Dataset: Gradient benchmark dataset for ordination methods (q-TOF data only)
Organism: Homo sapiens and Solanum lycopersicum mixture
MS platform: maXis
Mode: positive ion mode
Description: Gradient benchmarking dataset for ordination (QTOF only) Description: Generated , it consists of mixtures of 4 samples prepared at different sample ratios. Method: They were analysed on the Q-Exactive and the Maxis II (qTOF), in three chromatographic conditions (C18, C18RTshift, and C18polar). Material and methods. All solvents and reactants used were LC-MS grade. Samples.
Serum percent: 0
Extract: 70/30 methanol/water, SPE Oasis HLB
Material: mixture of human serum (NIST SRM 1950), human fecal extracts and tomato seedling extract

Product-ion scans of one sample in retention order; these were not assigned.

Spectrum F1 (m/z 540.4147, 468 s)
340.3181 | 999
283.2610 | 409
341.3208 | 211
123.1147 | 176
102.0882 | 152
540.4203 | 110
284.2651 | 94
184.0691 | 50
366.3339 | 43
104.1049 | 41
185.0745 | 28
311.2863 | 26
124.1145 | 23

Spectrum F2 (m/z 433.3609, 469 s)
151.0735 | 999
152.0785 | 122
191.1026 | 120
137.0578 | 72
205.1208 | 64
177.0896 | 62
221.1149 | 48
217.1194 | 38
203.1058 | 26
231.1371 | 24
105.0663 | 22
175.1088 | 22
204.1064 | 22

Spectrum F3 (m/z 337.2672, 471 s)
95.0833 | 999
107.0835 | 872
93.0676 | 814
105.0666 | 804
109.0994 | 723
121.0983 | 695
119.0824 | 645
91.0531 | 643
133.0996 | 623
135.1148 | 585
147.1140 | 460
203.0323 | 428
81.0671 | 310
79.0538 | 289
137.1300 | 213
161.1286 | 212
259.2411 | 203
96.0869 | 142

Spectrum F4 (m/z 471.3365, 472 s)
471.3412 | 999
321.2747 | 123
196.0597 | 52
178.0441 | 50
322.2783 | 27
173.0581 | 25
151.0745 | 23
213.0846 | 19
100.0694 | 12
451.3322 | 11
469.3053 | 11
107.0462 | 11
152.0700 | 10
150.9702 | 8
89.0366 | 8
261.0655 | 8
319.6753 | 8
197.0664 | 8

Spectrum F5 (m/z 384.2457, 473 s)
135.0415 | 999
131.0464 | 220
161.0584 | 159
187.0752 | 100
384.2473 | 73
103.0523 | 72
175.0754 | 72
136.0445 | 65
123.0412 | 60
149.0557 | 49
173.0601 | 47
283.1694 | 46
159.0785 | 44
225.1633 | 38
328.1850 | 37
107.0465 | 30
147.0779 | 29
105.0642 | 27

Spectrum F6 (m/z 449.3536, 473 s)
191.1042 | 999
164.0805 | 254
192.1078 | 159
189.0888 | 124
152.0798 | 85
151.0735 | 84
203.1025 | 38
430.3434 | 35
412.3308 | 31
190.0946 | 28
231.1360 | 26
150.0692 | 25
165.0835 | 24
175.0717 | 23
135.0765 | 21
182.0519 | 20

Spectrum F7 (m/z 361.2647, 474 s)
361.2669 | 999
98.9722 | 400
189.1201 | 105
95.0842 | 97
109.0964 | 70
198.1296 | 63
102.9635 | 61
96.0878 | 60
335.2164 | 59
116.9850 | 54
359.3701 | 48
131.0796 | 47
134.9960 | 47
336.2198 | 46
159.0029 | 45
190.1213 | 42
317.2067 | 42
149.1317 | 42

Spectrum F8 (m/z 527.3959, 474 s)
189.1200 | 999
198.1250 | 713
358.2603 | 472
377.2333 | 282
358.7603 | 198
98.9740 | 174
335.2227 | 72
378.2345 | 59
359.2619 | 56
232.0579 | 55
321.2769 | 54
190.1250 | 48
134.9942 | 36
180.1164 | 36
116.9836 | 33
199.1300 | 31
109.0986 | 31
168.1127 | 29

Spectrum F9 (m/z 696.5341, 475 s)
358.2606 | 999
361.2682 | 887
358.7622 | 449
198.1257 | 265
189.1201 | 222
359.2634 | 127
377.2333 | 81
362.2720 | 65
359.7642 | 26
360.2571 | 20

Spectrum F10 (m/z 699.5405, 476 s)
361.2682 | 999
358.2604 | 364
362.2719 | 218
358.7621 | 199
198.1258 | 106
189.1199 | 91
359.2643 | 63
377.2327 | 31
363.2748 | 29

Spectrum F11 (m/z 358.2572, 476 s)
98.9735 | 999
189.1201 | 600
116.9825 | 262
95.0836 | 193
198.1234 | 164
335.2199 | 147
168.1126 | 143
121.0992 | 132
109.0984 | 128
107.0816 | 128
321.2770 | 123
134.9920 | 122
135.1139 | 113
159.1114 | 95
177.1173 | 89
133.0988 | 83
123.1127 | 81
149.1303 | 78

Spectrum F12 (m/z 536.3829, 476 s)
189.1195 | 999
198.1252 | 867
377.2355 | 677
98.9740 | 552
321.2752 | 513
358.2619 | 473
393.2041 | 445
395.2062 | 420
95.0842 | 308
123.1152 | 243
241.0387 | 239
263.2383 | 234
187.0241 | 213
297.0972 | 194
149.1295 | 191
358.7623 | 187
255.0511 | 175
121.0986 | 169

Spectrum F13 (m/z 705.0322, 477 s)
358.2607 | 999
358.7626 | 433
189.1192 | 338
198.1261 | 286
393.2048 | 218
395.2071 | 216
367.2776 | 190
321.2756 | 184
362.2718 | 149
377.2335 | 146
361.2686 | 140
363.2769 | 111
359.2641 | 107
366.2554 | 90
396.2125 | 62
397.2020 | 62
394.2075 | 51
368.2451 | 51

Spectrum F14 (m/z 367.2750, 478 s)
367.2781 | 999
98.9727 | 234
130.9998 | 196
149.0111 | 167
337.1975 | 135
167.0253 | 97
189.1169 | 87
109.1006 | 79
142.9920 | 76
119.0865 | 69
160.9927 | 67
173.0113 | 64
169.0108 | 63
93.0679 | 62
95.0809 | 59
191.0188 | 55
133.1002 | 54
183.0313 | 52

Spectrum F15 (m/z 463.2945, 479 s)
165.0889 | 999
463.2953 | 399
179.0691 | 213
166.0912 | 153
403.2798 | 116
205.1185 | 100
164.0806 | 76
93.0696 | 73
406.3031 | 69
155.0079 | 60
404.2721 | 60
109.1019 | 55
137.0973 | 51
206.1210 | 49
267.1239 | 46
405.2935 | 43
177.0866 | 42
443.3503 | 42

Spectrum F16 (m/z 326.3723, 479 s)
326.3739 | 999
186.2176 | 309
187.2216 | 60
184.2038 | 42
96.0892 | 19
97.1008 | 16

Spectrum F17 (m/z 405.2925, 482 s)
151.0734 | 999
191.1043 | 165
152.0770 | 108
123.0773 | 52
205.1190 | 49
177.0895 | 45
192.1091 | 27
150.0656 | 23

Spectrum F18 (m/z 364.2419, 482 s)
136.0368 | 999
364.2462 | 357
108.0419 | 326
346.2339 | 266
159.1123 | 137
109.0983 | 128
147.1165 | 110
105.0674 | 109
137.0407 | 105
154.0462 | 104
119.0844 | 97
95.0846 | 96
347.2388 | 75
137.1271 | 69
175.1446 | 66
121.1005 | 64
145.1030 | 63
138.0539 | 62

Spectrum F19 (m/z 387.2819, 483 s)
191.1043 | 999
151.0742 | 333
177.0877 | 310
205.1208 | 198
192.1082 | 189
175.1084 | 142
163.1124 | 113
189.1261 | 88
206.1219 | 78
176.0790 | 72
187.1135 | 72
123.0778 | 61
161.0946 | 53
173.0930 | 48
135.0784 | 41
152.0786 | 41
329.2031 | 40
190.0944 | 37

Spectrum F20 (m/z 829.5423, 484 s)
426.2713 | 999
427.2769 | 909
829.5532 | 359
428.2809 | 108
277.2114 | 103
172.0489 | 61
827.4926 | 58
574.3191 | 45
575.3223 | 43
377.2729 | 33
461.2259 | 28
184.0732 | 28
559.2797 | 27
616.3564 | 27
426.1389 | 25
191.1031 | 25
525.1927 | 24
463.2006 | 23

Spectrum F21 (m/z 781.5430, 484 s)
377.2645 | 999
184.0713 | 990
426.2744 | 763
427.2757 | 522
378.2612 | 385
428.2794 | 149
375.2477 | 147
461.2612 | 133
501.1883 | 127
479.2663 | 119
443.2386 | 106
519.4119 | 103
439.2830 | 100
277.2115 | 84
317.2420 | 82
353.2555 | 64
779.2656 | 64
403.2832 | 62

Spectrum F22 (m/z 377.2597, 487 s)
377.2652 | 999
337.2047 | 529
338.2094 | 333
319.1935 | 267
149.0089 | 188
131.0026 | 137
320.1922 | 115
109.1017 | 110
95.0833 | 86
136.0368 | 86
119.0831 | 80
159.1170 | 71
175.1469 | 64
98.9700 | 62
339.2020 | 59
341.1928 | 59
100.9891 | 56
223.0464 | 52

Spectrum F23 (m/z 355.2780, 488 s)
109.0991 | 999
95.0836 | 919
263.2354 | 886
245.2240 | 650
133.0996 | 588
161.1299 | 497
121.0992 | 467
147.1153 | 456
135.1143 | 429
107.0838 | 416
123.1146 | 378
149.1298 | 370
119.0833 | 350
163.1464 | 347
175.1460 | 310
105.0682 | 281
81.0679 | 258
91.0523 | 240

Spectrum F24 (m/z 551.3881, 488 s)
337.2026 | 999
319.1931 | 449
197.1185 | 384
149.0116 | 247
130.9993 | 232
338.2027 | 209
374.2560 | 181
263.2346 | 128
374.7571 | 106
167.0223 | 104
393.2274 | 100
320.1973 | 91
95.0847 | 60
123.1157 | 57
337.2698 | 57
223.0498 | 55
355.2093 | 55
245.2270 | 54

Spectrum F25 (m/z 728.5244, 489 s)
377.2638 | 999
374.2556 | 648
374.7574 | 288
337.2034 | 185
197.1184 | 170
375.2551 | 138
378.2667 | 109
243.1418 | 79
319.1915 | 58
263.2344 | 44
338.2062 | 38
337.2736 | 37
206.1237 | 37
393.2317 | 37
376.2533 | 32
130.9986 | 30
149.0108 | 25

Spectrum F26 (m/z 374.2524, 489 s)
337.2021 | 999
319.1924 | 401
149.0108 | 355
131.0003 | 256
338.2057 | 247
167.0222 | 133
355.2175 | 115
109.0984 | 75
119.0833 | 68
320.1933 | 56
263.2361 | 51
95.0844 | 48
105.0668 | 40
112.9881 | 38
335.1765 | 35
135.1175 | 35
321.2061 | 33
175.1444 | 32

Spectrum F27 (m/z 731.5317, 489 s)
377.2632 | 999
378.2663 | 228
374.2547 | 161
375.2491 | 83
374.7574 | 82
337.2021 | 55
197.1180 | 45
379.2690 | 30
319.1909 | 25
376.2488 | 23

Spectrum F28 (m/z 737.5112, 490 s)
263.2345 | 999
335.1642 | 959
411.1993 | 509
245.2254 | 413
337.2687 | 363
409.1960 | 267
413.2021 | 251
403.2812 | 233
378.2668 | 232
109.0992 | 212
412.2074 | 175
257.0277 | 156
243.0164 | 137
313.0954 | 131
264.2422 | 122
151.1452 | 117
231.0167 | 116
334.1587 | 113

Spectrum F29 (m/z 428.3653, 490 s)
428.3708 | 999
311.2940 | 669
85.0265 | 608
191.1030 | 302
144.0996 | 291
205.1211 | 271
369.2993 | 270
177.0907 | 266
151.0707 | 262
337.2030 | 236
165.0886 | 108
109.1002 | 80
349.2052 | 80
123.1171 | 79
145.1032 | 77
189.0894 | 76
370.3051 | 75
149.0953 | 71

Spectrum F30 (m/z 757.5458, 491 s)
403.2780 | 999
375.2459 | 697
377.2599 | 295
404.2790 | 265
376.2511 | 193
184.0697 | 109
378.2615 | 55
405.2837 | 55
421.2891 | 32
135.1148 | 29
393.2339 | 25
405.3371 | 23
349.1966 | 23
350.2003 | 23
335.1680 | 22
407.2622 | 21

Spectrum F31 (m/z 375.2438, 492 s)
337.2033 | 999
136.0374 | 687
319.1953 | 324
338.2047 | 291
131.0005 | 244
121.0981 | 226
317.1702 | 211
337.1634 | 191
167.0176 | 189
335.1875 | 184
113.0578 | 182
173.0111 | 167
307.1753 | 161
153.0354 | 158
91.0476 | 150
125.0165 | 146
174.9816 | 143
360.2927 | 139

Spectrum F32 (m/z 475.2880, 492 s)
251.0451 | 999
307.1081 | 699
363.1699 | 625
252.0482 | 180
308.1105 | 122
364.1726 | 122
196.0580 | 87
178.0499 | 82
419.2378 | 46
269.0506 | 40
335.1916 | 37
195.0727 | 36
133.0973 | 33
317.1837 | 28
287.1991 | 28
191.1742 | 27
212.0867 | 26
93.0740 | 25

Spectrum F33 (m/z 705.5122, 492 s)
375.2479 | 999
377.2621 | 266
353.2649 | 224
376.2498 | 217
378.2649 | 57
354.2656 | 37

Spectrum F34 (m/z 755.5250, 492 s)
375.2490 | 999
403.2800 | 810
376.2496 | 233
377.2613 | 192
404.2810 | 167
399.2516 | 116
400.2498 | 82
405.2832 | 58
373.1998 | 51
184.0695 | 44
403.2098 | 43
753.4847 | 42
429.2388 | 41
349.1889 | 37
97.0969 | 37
401.1922 | 36
400.2135 | 35
369.2263 | 33

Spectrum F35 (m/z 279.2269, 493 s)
109.0993 | 999
95.0834 | 826
81.0683 | 280
135.1166 | 219
107.0831 | 193
121.0985 | 187
131.0849 | 174
145.1005 | 153
105.0657 | 152
91.0536 | 146
123.1146 | 136
147.1144 | 123
96.0875 | 117
173.1291 | 106
93.0688 | 105
163.1481 | 101
80.0544 | 97
77.0335 | 87

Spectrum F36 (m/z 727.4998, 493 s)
375.2471 | 999
376.2501 | 232
377.2622 | 153

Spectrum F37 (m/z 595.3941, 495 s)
317.1781 | 999
335.1869 | 534
318.1785 | 190
336.1886 | 102
165.0900 | 98
297.2061 | 87
358.2051 | 53
337.1834 | 37
253.1035 | 35
315.2229 | 35
593.3939 | 34
513.2386 | 31
209.0758 | 30
339.2885 | 30
295.1212 | 29
133.0992 | 28
119.0469 | 28
317.0774 | 27

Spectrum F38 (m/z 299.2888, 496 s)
95.0838 | 999
109.0986 | 317
123.1160 | 212
81.0677 | 136
96.0880 | 120
137.1333 | 80
79.0508 | 77
93.0664 | 77
91.0515 | 74
97.0955 | 53
111.1142 | 52
82.0742 | 34
95.0524 | 33
110.1028 | 32
282.2787 | 30
131.0103 | 27
83.0832 | 27
158.1854 | 26

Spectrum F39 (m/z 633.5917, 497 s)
95.0835 | 999
109.0991 | 939
123.1150 | 490
281.2818 | 458
263.2714 | 444
137.1309 | 343
111.1155 | 319
97.0996 | 318
299.2923 | 264
81.0674 | 154
151.1456 | 145
282.2856 | 108
165.1625 | 106
125.1300 | 101
110.1028 | 100
193.1927 | 91
264.2735 | 85
96.0869 | 78

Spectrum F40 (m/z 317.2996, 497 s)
95.0834 | 999
109.0991 | 582
81.0672 | 165
123.1133 | 153
93.0679 | 129
96.0862 | 123
97.1002 | 82
137.1297 | 70
79.0493 | 70
111.1152 | 67
110.1018 | 62
151.1462 | 38
107.0848 | 36
91.0530 | 32
187.1145 | 23
82.0689 | 22
281.2814 | 20
285.1484 | 20

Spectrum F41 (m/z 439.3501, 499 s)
203.1772 | 999
189.1626 | 750
201.1614 | 430
109.1000 | 276
191.1773 | 253
121.0979 | 222
107.0833 | 221
147.1150 | 218
135.1153 | 209
149.1305 | 191
133.1001 | 190
205.1918 | 186
175.1463 | 185
177.1599 | 172
215.1758 | 171
95.0849 | 171
204.1796 | 170
283.2372 | 160

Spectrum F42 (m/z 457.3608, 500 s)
203.1777 | 999
191.1770 | 561
189.1624 | 412
205.1919 | 164
95.0834 | 138
249.1817 | 136
135.1141 | 129
177.1609 | 126
161.1308 | 123
231.2097 | 114
204.1802 | 114
147.1157 | 92
192.1788 | 87
109.1002 | 86
163.1458 | 85
107.0842 | 82
153.0905 | 75
190.1677 | 72

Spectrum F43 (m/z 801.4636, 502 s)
801.4742 | 999
491.2596 | 319
551.2778 | 71
492.2550 | 69
333.1979 | 66
552.2756 | 45
130.0585 | 40
419.2733 | 39
356.2038 | 32
423.2372 | 28
447.2766 | 27
184.0687 | 27
366.1683 | 26
703.4103 | 25
233.1494 | 25
417.2393 | 25
265.0962 | 23
799.4542 | 23

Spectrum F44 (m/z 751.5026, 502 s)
375.2477 | 999
374.2998 | 962
399.2487 | 499
403.2809 | 391
401.2644 | 281
375.3035 | 181
400.2519 | 179
376.2493 | 156
125.0163 | 51
275.2354 | 50
376.3090 | 34
401.2145 | 30
279.1559 | 26
349.1960 | 25
749.4985 | 22
402.2575 | 22
268.0905 | 21
369.1472 | 20

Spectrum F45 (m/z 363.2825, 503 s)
285.2573 | 999
173.1311 | 804
119.0834 | 762
105.0682 | 744
95.0833 | 706
145.1001 | 684
147.1155 | 659
133.0990 | 626
189.1623 | 602
135.1142 | 589
131.0836 | 541
159.1151 | 510
187.1457 | 500
121.0984 | 493
175.1460 | 469
161.1313 | 376
245.2258 | 372
107.0830 | 339

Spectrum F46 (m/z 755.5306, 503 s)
375.2484 | 999
403.2795 | 460
374.3007 | 331
376.2507 | 235
404.2834 | 121
375.3031 | 84
401.2649 | 53
377.2537 | 39

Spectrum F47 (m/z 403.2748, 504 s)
403.2780 | 999
247.9327 | 115
401.2517 | 77
135.1166 | 68
115.9645 | 64
343.2583 | 54
297.2110 | 53
117.9581 | 51
116.9741 | 48
148.9556 | 45
135.9668 | 44
229.9250 | 43
269.9365 | 43
400.2551 | 42
133.0637 | 37
302.2799 | 37
397.9658 | 36

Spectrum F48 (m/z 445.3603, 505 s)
165.0897 | 999
203.1048 | 139
166.0929 | 114
137.0944 | 72
189.0905 | 54
177.0881 | 52
149.0947 | 37
191.1035 | 32
204.1086 | 31
205.1212 | 26
217.1226 | 23
231.1365 | 23

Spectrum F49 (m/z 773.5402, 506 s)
393.2596 | 999
403.2798 | 991
404.2831 | 274
394.2613 | 258
401.2653 | 153
402.2671 | 53
343.2583 | 44
333.2385 | 37
405.2856 | 32
395.2661 | 22

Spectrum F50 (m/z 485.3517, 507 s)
485.3570 | 999
114.0879 | 31
227.0402 | 24
225.0370 | 23
185.1668 | 23
323.2910 | 22
321.2693 | 21
301.0639 | 20
135.1154 | 20
229.0294 | 20
207.0915 | 20
378.3082 | 19
483.3591 | 19
183.1475 | 18
423.2900 | 17
165.0897 | 16
307.1064 | 16
133.0990 | 15

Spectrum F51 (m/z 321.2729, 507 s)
113.0570 | 999
95.0471 | 422
95.0856 | 113
105.0691 | 104
93.0685 | 100
119.0845 | 77
121.0998 | 73
114.0590 | 70
139.0764 | 49
109.0976 | 48
187.1482 | 48
107.0829 | 42
195.1395 | 42
239.1965 | 41
79.0536 | 38
96.0460 | 36
203.1787 | 36
123.1152 | 29

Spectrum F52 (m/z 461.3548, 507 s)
165.0893 | 999
203.1047 | 845
225.0417 | 727
299.0591 | 721
166.0958 | 209
300.0615 | 198
207.0319 | 179
223.0623 | 174
229.1227 | 154
226.0439 | 146
285.0002 | 133
205.1203 | 116
179.0680 | 111
191.0701 | 111
204.1104 | 110
191.1037 | 105
444.3577 | 85
281.0522 | 84

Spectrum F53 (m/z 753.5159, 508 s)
375.2485 | 999
401.2641 | 931
402.2677 | 251
376.2534 | 193
403.2779 | 130
125.0190 | 50
377.2519 | 27
404.2816 | 26

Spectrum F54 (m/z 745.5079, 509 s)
375.2484 | 999
393.2589 | 890
376.2511 | 230
394.2614 | 201
377.2568 | 28
395.2656 | 27
125.0194 | 25
333.2397 | 22

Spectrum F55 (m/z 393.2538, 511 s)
393.2597 | 999
333.2373 | 136
125.0212 | 49
187.0286 | 40
147.1206 | 33
98.9716 | 30
176.9815 | 29
109.0998 | 28
137.0371 | 28
183.0075 | 28
173.0131 | 28
135.0811 | 27
157.0954 | 27
237.0809 | 26
158.9754 | 23
197.0475 | 23
233.0599 | 23
357.2156 | 23

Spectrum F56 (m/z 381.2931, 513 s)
121.0985 | 999
131.0847 | 938
145.0997 | 906
133.1003 | 780
95.0834 | 648
159.1149 | 613
135.1148 | 610
91.0525 | 607
119.0823 | 590
107.0831 | 547
105.0687 | 492
93.0677 | 445
205.1917 | 440
173.1301 | 420
161.1304 | 338
147.1138 | 327
149.1301 | 299
203.1808 | 255

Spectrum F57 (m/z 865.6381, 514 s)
485.3564 | 999
403.2808 | 303
486.3611 | 255
484.3481 | 224
483.3407 | 108
404.2814 | 88
487.3606 | 71
227.1003 | 51
321.2756 | 50

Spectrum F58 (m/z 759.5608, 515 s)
403.2794 | 999
379.2789 | 438
404.2834 | 269
401.2661 | 211
405.2909 | 171
184.0718 | 148
375.2463 | 135
380.2787 | 123
376.2546 | 96
402.2657 | 56
406.3001 | 51
757.4653 | 32
119.0840 | 30
373.2784 | 29
393.2589 | 28
378.2699 | 26
403.1965 | 20

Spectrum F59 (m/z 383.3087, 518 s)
95.0831 | 999
121.0998 | 999
109.0986 | 816
135.1147 | 765
133.0995 | 482
105.0686 | 472
91.0529 | 432
147.1138 | 408
93.0663 | 375
107.0820 | 364
119.0833 | 350
149.1296 | 303
161.1299 | 283
175.1478 | 217
163.1456 | 202
79.0531 | 196
323.2224 | 185
305.2826 | 181

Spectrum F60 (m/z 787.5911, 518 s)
405.2957 | 999
406.2985 | 276
402.2681 | 174
401.2639 | 157
403.2760 | 72
407.3015 | 36
184.0715 | 32
